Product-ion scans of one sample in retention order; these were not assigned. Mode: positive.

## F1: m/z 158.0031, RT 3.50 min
above 40% of base peak:
106.9925, 125.0028
10-40%:
78.9978, 97.0082, 116.0057
below 10%:
56.9658, 63.0031, 70.9814

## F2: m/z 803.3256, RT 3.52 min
above 40% of base peak:
397.1626, 429.1526
10-40%:
803.3249

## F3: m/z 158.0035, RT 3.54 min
above 40% of base peak:
106.9928, 125.0031
10-40%:
78.9980, 97.0084, 116.0060
below 10%:
56.9660, 63.0032, 70.9815

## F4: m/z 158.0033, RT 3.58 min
above 40% of base peak:
106.9926, 125.0029
10-40%:
78.9979, 97.0083, 116.0057
below 10%:
56.9658, 63.0031, 70.9814, 86.0043

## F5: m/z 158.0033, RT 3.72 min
above 40% of base peak:
106.9924, 125.0027
10-40%:
78.9977, 97.0081, 116.0056
below 10%:
56.9657, 63.0030, 70.9812

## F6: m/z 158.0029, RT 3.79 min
above 40% of base peak:
106.9924, 125.0027
10-40%:
78.9978, 97.0081, 116.0056
below 10%:
56.9658, 63.0030, 70.9813

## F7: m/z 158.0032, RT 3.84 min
above 40% of base peak:
106.9926, 125.0029
10-40%:
78.9979, 97.0083, 116.0057
below 10%:
56.9659, 70.9814, 86.0043

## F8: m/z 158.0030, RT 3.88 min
above 40% of base peak:
106.9924, 125.0027
10-40%:
78.9978, 97.0081, 116.0056
below 10%:
56.9657, 63.0031, 70.9812

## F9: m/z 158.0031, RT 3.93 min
above 40% of base peak:
106.9926, 125.0029
10-40%:
78.9979, 97.0083, 116.0058
below 10%:
56.9658, 63.0031, 70.9815

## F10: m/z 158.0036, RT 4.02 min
above 40% of base peak:
106.9930, 125.0033
10-40%:
78.9982, 97.0086, 116.0061
below 10%:
56.9660, 63.0033, 70.9816

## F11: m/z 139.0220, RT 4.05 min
above 40% of base peak:
116.0058
10-40%:
56.9659, 76.9992, 86.0044, 95.0096, 107.0006
below 10%:
61.0117, 108.9953, 125.0110

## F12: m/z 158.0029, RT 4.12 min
above 40% of base peak:
106.9925, 125.0028
10-40%:
78.9978, 97.0082, 116.0057
below 10%:
56.9658, 63.0031, 70.9813, 86.0043

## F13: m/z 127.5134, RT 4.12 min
above 40% of base peak:
86.0043, 116.0056
10-40%:
56.9658, 76.9990, 84.9604, 86.9565, 95.0095, 100.0250, 107.0004
below 10%:
62.0194, 67.9937, 68.9831, 79.0221, 82.0145, 85.9637, 86.9646, 86.9934, 105.0037, 108.9952, 118.0351, 120.0019, 125.0108

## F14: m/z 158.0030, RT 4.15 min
above 40% of base peak:
106.9925, 125.0028
10-40%:
78.9978, 97.0082, 116.0057
below 10%:
56.9658, 63.0031, 70.9813

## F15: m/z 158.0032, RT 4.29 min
above 40% of base peak:
106.9926, 125.0030
10-40%:
78.9979, 97.0083, 116.0059
below 10%:
56.9658, 70.9814

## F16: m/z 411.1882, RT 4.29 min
above 40% of base peak:
315.1635, 333.1744
10-40%:
351.1848
below 10%:
56.9658, 241.1104, 411.1907

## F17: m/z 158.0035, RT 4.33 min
above 40% of base peak:
106.9928, 125.0032
10-40%:
78.9981, 97.0085, 116.0060
below 10%:
56.9660, 63.0033, 70.9816

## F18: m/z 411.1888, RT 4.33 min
above 40% of base peak:
315.1640, 333.1749
10-40%:
351.1854
below 10%:
56.9659, 128.9865, 331.1600, 411.1884

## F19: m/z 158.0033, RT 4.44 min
above 40% of base peak:
106.9927, 125.0030
10-40%:
78.9980, 97.0084, 116.0058
below 10%:
56.9659, 70.9815

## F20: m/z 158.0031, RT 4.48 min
above 40% of base peak:
106.9925, 125.0028
10-40%:
78.9979, 97.0082, 116.0057
below 10%:
56.9658, 70.9813

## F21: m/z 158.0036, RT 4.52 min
above 40% of base peak:
106.9929, 125.0033
10-40%:
78.9981, 97.0086, 116.0061
below 10%:
56.9660, 63.0033, 70.9816

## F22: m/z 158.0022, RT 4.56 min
above 40% of base peak:
106.9924, 125.0028
10-40%:
78.9978, 97.0082, 116.0056
below 10%:
56.9658, 70.9813

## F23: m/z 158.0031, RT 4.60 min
above 40% of base peak:
106.9926, 125.0030
10-40%:
78.9979, 97.0083, 116.0058
below 10%:
56.9658, 63.0031, 70.9814

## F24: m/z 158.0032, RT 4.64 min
above 40% of base peak:
106.9926, 125.0029
10-40%:
78.9979, 97.0083, 116.0058
below 10%:
56.9659, 70.9814, 95.0862

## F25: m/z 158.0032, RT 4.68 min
above 40% of base peak:
106.9924, 125.0027
10-40%:
78.9977, 97.0081, 116.0055
below 10%:
56.9657, 63.0030, 70.9813

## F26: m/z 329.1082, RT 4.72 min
above 40% of base peak:
269.1051
10-40%:
98.9844, 213.0792, 231.0897, 251.0943, 287.1155, 329.1085
below 10%:
56.9656, 239.0942

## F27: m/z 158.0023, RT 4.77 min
above 40% of base peak:
106.9921, 125.0023
10-40%:
78.9976, 97.0079, 116.0053
below 10%:
56.9656, 63.0028, 70.9811

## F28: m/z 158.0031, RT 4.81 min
above 40% of base peak:
106.9926, 125.0028
10-40%:
78.9978, 97.0082, 116.0057
below 10%:
56.9658, 70.9813

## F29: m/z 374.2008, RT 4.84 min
above 40% of base peak:
333.1742, 351.1848
10-40%:
369.1957
below 10%:
56.9658, 295.9557

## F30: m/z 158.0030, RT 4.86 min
above 40% of base peak:
106.9926, 125.0028
10-40%:
78.9978, 97.0082, 116.0057
below 10%:
56.9658, 70.9813

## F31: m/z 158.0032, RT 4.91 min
above 40% of base peak:
106.9924, 125.0026
10-40%:
78.9977, 97.0081, 116.0055
below 10%:
56.9657, 70.9812

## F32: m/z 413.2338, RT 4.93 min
above 40% of base peak:
158.0013, 171.0091, 413.2293
10-40%:
84.9727, 85.9806, 142.9778, 185.0251, 242.0949, 353.2000, 378.8742
below 10%:
67.0468, 199.0401, 213.0551, 241.0885, 271.0979, 371.2138, 378.8311, 383.2245, 393.8393, 395.2201

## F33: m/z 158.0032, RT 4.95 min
above 40% of base peak:
106.9925, 125.0028
10-40%:
78.9978, 97.0082, 116.0057
below 10%:
56.9657, 70.9813, 117.0036

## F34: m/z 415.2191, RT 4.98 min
above 40% of base peak:
319.1949, 337.2053
10-40%:
355.2160, 415.2195
below 10%:
397.2096

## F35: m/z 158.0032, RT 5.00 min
above 40% of base peak:
106.9928, 125.0030
10-40%:
78.9979, 97.0084, 116.0058
below 10%:
56.9659, 70.9814, 86.0045, 107.0007, 117.0035

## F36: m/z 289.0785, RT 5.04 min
above 40% of base peak:
229.0749, 247.0854
10-40%:
211.0640, 289.0781
below 10%:
69.0708, 81.0706, 95.0861, 109.1017, 121.1018, 147.1170, 161.1321, 179.1433, 199.0643, 201.0788, 217.0742, 271.2418

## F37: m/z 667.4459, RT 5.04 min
above 40% of base peak:
229.0749, 247.0854, 353.2002
10-40%:
56.9658, 199.0643, 211.0642, 217.0749, 335.1894, 371.2108
below 10%:
201.0805, 213.0796, 243.0905, 383.1741

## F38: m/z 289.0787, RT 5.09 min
above 40% of base peak:
229.0753, 247.0859
10-40%:
211.0644, 289.0784
below 10%:
56.9658, 199.0650, 217.0753

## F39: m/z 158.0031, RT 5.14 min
above 40% of base peak:
106.9923, 125.0025
10-40%:
78.9976, 97.0080, 116.0054
below 10%:
56.9656, 70.9812, 86.0041, 117.0031

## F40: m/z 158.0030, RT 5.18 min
above 40% of base peak:
106.9926, 125.0028
10-40%:
78.9978, 97.0082, 116.0057
below 10%:
56.9658, 58.0662, 70.9814, 86.0043, 107.0005

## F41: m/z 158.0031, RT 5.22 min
above 40% of base peak:
125.0029
10-40%:
78.9979, 97.0083, 106.9926, 116.0058
below 10%:
56.9658, 70.9814, 86.0043, 107.0005, 117.0033

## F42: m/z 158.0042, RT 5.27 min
above 40% of base peak:
106.9934, 125.0038
10-40%:
78.9984, 97.0090, 116.0066
below 10%:
56.9662, 58.0665, 70.9819, 107.0012

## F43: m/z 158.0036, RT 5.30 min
above 40% of base peak:
106.9928, 125.0031
10-40%:
78.9980, 97.0084, 116.0059
below 10%:
56.9659, 58.0663, 70.9815, 86.0046, 107.0006, 117.0037

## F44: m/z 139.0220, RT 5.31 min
above 40% of base peak:
86.0044, 116.0058
10-40%:
56.9659, 76.9991, 95.0096, 107.0006
below 10%:
108.9955, 125.0110

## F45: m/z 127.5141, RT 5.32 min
above 40% of base peak:
86.0048, 116.0063
10-40%:
56.9660, 76.9995, 84.9609, 86.9570, 95.0100, 100.0255, 105.0001, 107.0011
below 10%:
62.0197, 79.0224, 82.0151, 85.9642, 86.9650, 86.9938, 98.9854, 105.0051, 105.0394, 108.9961, 118.0360, 125.0114

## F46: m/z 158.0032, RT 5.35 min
above 40% of base peak:
106.9928, 125.0031
10-40%:
78.9980, 97.0084, 116.0059
below 10%:
56.9659, 58.0662, 70.9815, 86.0044, 107.0006, 117.0037

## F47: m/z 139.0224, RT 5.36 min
above 40% of base peak:
116.0062
10-40%:
56.9660, 76.9994, 86.0047, 95.0099, 107.0009
below 10%:
108.9959, 125.0114

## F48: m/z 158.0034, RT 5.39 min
above 40% of base peak:
106.9928, 125.0031
10-40%:
78.9980, 97.0084, 116.0059
below 10%:
56.9659, 58.0662, 70.9815, 86.0044, 107.0006, 117.0034

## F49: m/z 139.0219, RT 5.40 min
above 40% of base peak:
116.0060
10-40%:
56.9659, 76.9992, 86.0045, 95.0097, 107.0008
below 10%:
97.9958, 108.9959, 125.0111

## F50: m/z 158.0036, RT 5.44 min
above 40% of base peak:
106.9929, 125.0033
10-40%:
78.9982, 97.0086, 107.0009, 116.0061
below 10%:
56.9660, 58.0664, 70.9816, 86.0047, 117.0036

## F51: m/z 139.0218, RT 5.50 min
above 40% of base peak:
116.0057
10-40%:
56.9658, 76.9991, 86.0044, 95.0096, 107.0005
below 10%:
116.9725, 125.0109

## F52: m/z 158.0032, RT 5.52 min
above 40% of base peak:
106.9926, 116.0058, 125.0029
10-40%:
78.9979, 97.0083, 107.0006
below 10%:
56.9658, 58.0662, 70.9814, 86.0044, 117.0035, 144.0262

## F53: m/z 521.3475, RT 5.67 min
above 40% of base peak:
275.1266, 521.3478
10-40%:
177.0897, 373.2008, 391.2097, 405.2639
below 10%:
59.9671, 64.0969, 140.0090, 207.0994, 344.1012, 378.8233, 378.8641, 378.9065, 378.9690, 478.5110

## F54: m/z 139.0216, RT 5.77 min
above 40% of base peak:
116.0057
10-40%:
56.9658, 76.9991, 86.0043, 95.0095, 107.0005
below 10%:
116.9723, 125.0108

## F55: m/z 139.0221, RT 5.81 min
above 40% of base peak:
116.0056
10-40%:
56.9657, 76.9990, 86.0043, 95.0094, 107.0004
below 10%:
97.9951, 116.9722, 125.0108

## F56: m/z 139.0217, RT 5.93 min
above 40% of base peak:
116.0057
10-40%:
56.9658, 76.9990, 86.0043, 95.0095, 107.0005
below 10%:
116.9723, 125.0108

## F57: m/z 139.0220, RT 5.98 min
above 40% of base peak:
116.0059
10-40%:
56.9659, 76.9992, 86.0045, 95.0097, 107.0007
below 10%:
108.9957, 116.9726, 125.0111

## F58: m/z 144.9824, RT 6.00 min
above 40% of base peak:
121.9666
10-40%:
62.9301, 100.0764
below 10%:
100.1127, 103.9561, 122.0196

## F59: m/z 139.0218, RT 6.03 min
above 40% of base peak:
86.0044, 116.0057
10-40%:
56.9658, 76.9990, 95.0095, 107.0005
below 10%:
97.9954, 108.9957, 116.9723, 125.0109

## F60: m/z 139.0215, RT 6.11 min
above 40% of base peak:
116.0057
10-40%:
56.9658, 76.9991, 86.0044, 95.0095, 107.0005
below 10%:
97.9951, 108.9955, 125.0108

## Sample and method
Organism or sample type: Tabernaemontana coffeoides
Instrument: Q Exactive
Preparation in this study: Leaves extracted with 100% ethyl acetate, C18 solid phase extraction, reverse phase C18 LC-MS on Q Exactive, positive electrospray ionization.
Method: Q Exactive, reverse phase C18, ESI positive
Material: leaves
Extract: ethyl acetate (100%)
Project: sdiv ecometabolomics toydataset
Keywords: ecometabolomics
